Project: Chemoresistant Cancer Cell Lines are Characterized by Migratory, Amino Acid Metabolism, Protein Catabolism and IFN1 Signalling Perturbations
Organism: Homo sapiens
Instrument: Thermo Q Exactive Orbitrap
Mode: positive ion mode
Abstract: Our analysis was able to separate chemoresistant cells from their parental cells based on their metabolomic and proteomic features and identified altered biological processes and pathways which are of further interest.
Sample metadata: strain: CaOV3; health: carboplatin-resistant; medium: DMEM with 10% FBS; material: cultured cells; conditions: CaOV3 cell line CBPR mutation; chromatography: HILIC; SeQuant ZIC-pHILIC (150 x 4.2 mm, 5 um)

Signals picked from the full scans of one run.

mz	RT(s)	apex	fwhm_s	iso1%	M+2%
497.8881	906	1.7e6	11	-	-
471.8645	906	1.6e6	13	-	-
497.9749	906	1.2e6	9	-	-
437.8848	906	1.1e6	12	-	-
495.8442	906	1.0e6	12	-	-
493.8462	906	1.0e6	9	-	-
311.9573	907	5.6e6	12	-	-
329.9234	907	5.2e6	12	-	-
319.9705	907	3.7e6	12	-	-
331.9204	907	3.2e6	11	-	-
102.0551	907	2.4e6	16	-	-
445.8406	907	2.1e6	10	-	-
313.9537	907	1.9e6	10	-	-
415.9026	907	1.6e6	10	-	-
383.0408	907	1.5e6	9	-	-
499.8857	907	1.1e6	10	-	-
170.0424	907	1.0e6	12	-	-
520.9405	907	1.0e6	7	-	-
427.8743	907	8.8e5	12	-	-
555.8461	907	8.8e5	11	-	-
251.9799	908	2.8e6	12	-	-
389.8788	908	2.6e6	13	-	-
447.8379	908	2.5e6	10	-	-
369.9156	908	1.8e6	12	-	-
473.8614	908	1.4e6	12	-	-
449.8358	908	1.3e6	9	-	-
405.0231	908	1.1e6	8	-	-
462.9818	908	1.1e6	6	-	-
523.9126	908	1.0e6	12	-	-
391.8765	908	1.0e6	10	-	-
361.0592	908	9.6e5	7	-	-
377.9289	909	2.1e6	11	-	-
413.9050	909	2.0e6	11	-	-
435.8878	909	1.5e6	11	-	-
581.8704	909	9.4e5	9	-	-
192.1383	910	2.8e6	10	-	-
387.8819	910	2.8e6	11	-	-
128.9396	910	1.3e6	8	-	-
371.9128	910	1.0e6	12	-	-
429.8718	910	9.5e5	9	-	-
398.3250	911	2.0e6	12	-	-
162.0762	912	4.0e6	12	-	-
640.7558	912	1.8e6	16	-	-
616.7756	913	3.0e6	17	-	-
128.9449	913	1.9e6	26	-	-
228.0219	913	1.8e6	9	-	-
368.8237	913	9.8e5	26	-	-
342.8216	913	3.8e6	40	-	-
285.9807	913	1.0e6	9	-	-
212.0431	913	9.6e5	11	-	-
790.6518	913	8.7e5	13	-	-
306.8709	914	3.9e6	42	-	-
206.0406	914	2.0e6	10	-	-
554.7765	914	1.8e6	16	-	-
594.7473	914	1.7e6	16	-	-
164.9303	914	1.7e6	44	-	-
902.6554	914	1.7e6	15	-	-
878.6278	914	1.6e6	15	-	-
816.6770	914	1.1e6	13	-	-
870.7202	914	9.9e5	11	-	-
726.7824	914	9.5e5	15	-	-
616.7281	914	8.9e5	16	-	-
248.9125	915	3.2e6	54	-	-
104.0708	915	2.7e6	16	-	-
734.6920	915	2.0e6	14	-	-
760.7147	915	2.0e6	12	-	-
876.6305	915	1.9e6	13	-	-
638.7575	915	1.8e6	16	-	-
614.7321	915	1.8e6	15	-	-
510.7666	915	1.6e6	23	-	-
412.7887	915	1.5e6	16	-	-
234.0250	915	1.1e6	11	-	-
926.6805	915	1.0e6	15	-	-
696.7173	915	1.0e6	15	-	-
237.9964	915	9.5e5	9	-	-
770.6160	915	8.7e5	20	-	-
390.8534	916	3.8e6	45	-	-
344.8184	916	3.7e6	38	-	-
362.2413	916	3.6e6	9	34	-
532.7947	916	3.2e6	38	-	-
446.7673	916	3.1e6	16	-	-
470.7942	916	2.8e6	41	-	-
676.7317	916	2.2e6	16	-	-
626.6823	916	2.0e6	13	-	-
528.7529	916	1.9e6	13	-	-
400.7807	916	1.7e6	38	-	-
698.7136	916	1.2e6	13	-	-
842.6983	916	1.2e6	13	-	-
373.2325	916	1.1e6	9	-	-
646.6664	916	1.1e6	19	-	-
620.7709	916	1.1e6	16	-	-
227.1140	916	1.1e6	9	-	-
762.7109	916	1.0e6	16	-	-
912.5583	916	9.4e5	16	-	-
666.7797	916	9.2e5	17	-	-
724.7377	916	8.7e5	17	-	-
330.8500	917	4.8e6	42	-	-
410.7903	917	4.3e6	18	-	-
592.7499	917	3.7e6	15	-	-
618.7734	917	3.7e6	13	-	-
508.7698	917	3.5e6	18	-	-
392.8506	917	2.7e6	44	-	-
402.7773	917	2.7e6	24	-	-
444.7704	917	2.6e6	18	-	-
222.8888	917	2.3e6	55	-	-
468.7492	917	2.1e6	16	-	-
672.6906	917	1.9e6	11	-	-
818.6737	917	1.9e6	14	-	-
466.7522	917	1.9e6	14	-	-
674.7343	917	1.8e6	16	-	-
288.8571	917	1.7e6	41	-	-
844.6966	917	1.6e6	13	-	-
702.7557	917	1.6e6	16	-	-
758.7200	917	1.6e6	13	-	-
404.7746	917	1.5e6	15	-	-
710.6643	917	1.5e6	15	-	-
736.6890	917	1.4e6	12	-	-
784.7424	917	1.4e6	15	-	-
678.7297	917	1.3e6	14	-	-
820.6706	917	1.3e6	14	-	-
794.6459	917	1.3e6	13	-	-
732.6956	917	1.2e6	16	-	-
346.8159	917	1.2e6	40	-	-
562.6840	917	1.2e6	16	-	-
102.1279	917	9.8e5	5	-	-
908.5658	917	9.5e5	35	-	-
606.8238	917	9.3e5	11	-	-
516.7554	917	9.2e5	42	-	-
756.6719	917	8.8e5	11	-	-
448.8125	918	4.6e6	38	-	-
386.8115	918	4.2e6	18	-	-
450.8095	918	4.2e6	38	-	-
388.8086	918	3.9e6	38	-	-
146.1653	918	3.7e6	38	-	-
364.8295	918	3.6e6	19	-	-
534.7918	918	3.1e6	17	-	-
590.7526	918	2.5e6	16	-	-
556.7742	918	2.3e6	14	-	-
182.8931	918	2.3e6	57	-	-
530.7500	918	2.2e6	15	-	-
652.7056	918	2.0e6	16	-	-
708.6672	918	1.8e6	16	-	-
128.9367	918	1.7e6	7	-	-
588.7081	918	1.6e6	14	-	-
452.8068	918	1.4e6	14	-	-
612.7342	918	1.4e6	16	-	-
910.5652	918	1.3e6	12	-	-
900.6589	918	1.2e6	8	-	-
904.6519	918	1.2e6	16	-	-
532.7482	918	1.1e6	21	-	-
620.6421	918	1.0e6	17	-	-
474.7881	918	1.0e6	21	-	-
122.0806	918	9.1e5	5	-	-
494.7729	918	8.9e5	14	-	-
306.8233	919	4.1e6	38	-	-
422.7878	919	3.5e6	17	-	-
472.7912	919	3.1e6	16	-	-
308.8680	919	2.5e6	44	-	-
650.7082	919	2.5e6	16	-	-
792.6481	919	1.7e6	13	-	-
648.7107	919	1.7e6	16	-	-
850.6062	919	1.6e6	15	-	-
460.7381	919	1.5e6	13	-	-
526.7081	919	1.5e6	13	-	-
852.6039	919	1.3e6	15	-	-
622.6867	919	1.3e6	12	-	-
319.2723	919	1.3e6	6	-	-
934.5925	919	1.2e6	13	-	-
462.7335	919	1.2e6	16	-	-
470.7456	919	1.1e6	16	-	-
292.2487	919	1.0e6	5	-	-
586.7112	919	9.7e5	15	-	-
506.7225	919	9.3e5	17	-	-
854.5990	919	8.8e5	14	-	-
351.2503	920	3.9e6	17	-	-
418.7463	920	3.2e6	17	-	-
566.7269	920	2.9e6	16	-	-
506.7724	920	2.7e6	16	-	-
90.0915	920	2.4e6	5	-	-
504.7262	920	2.2e6	13	-	-
248.8647	920	1.9e6	40	-	-
170.1541	920	1.1e6	5	-	-
123.0683	920	1.1e6	5	-	-
390.8049	920	1.1e6	17	-	-
134.0448	920	1.0e6	8	-	-
628.6785	920	9.2e5	14	-	-
524.7109	920	8.7e5	17	-	-
362.7848	921	5.6e6	19	-	-
298.8102	921	5.2e6	27	-	-
240.8516	921	5.1e6	37	-	-
420.7436	921	4.9e6	15	-	-
360.7878	921	4.6e6	20	-	-
424.7852	921	4.1e6	18	-	-
366.8265	921	3.0e6	18	-	-
280.8474	921	2.4e6	33	-	-
484.7414	921	2.4e6	16	-	-
568.7255	921	2.4e6	12	-	-
396.7645	921	2.4e6	15	-	-
282.8443	921	2.3e6	20	-	-
106.0865	921	2.2e6	7	-	-
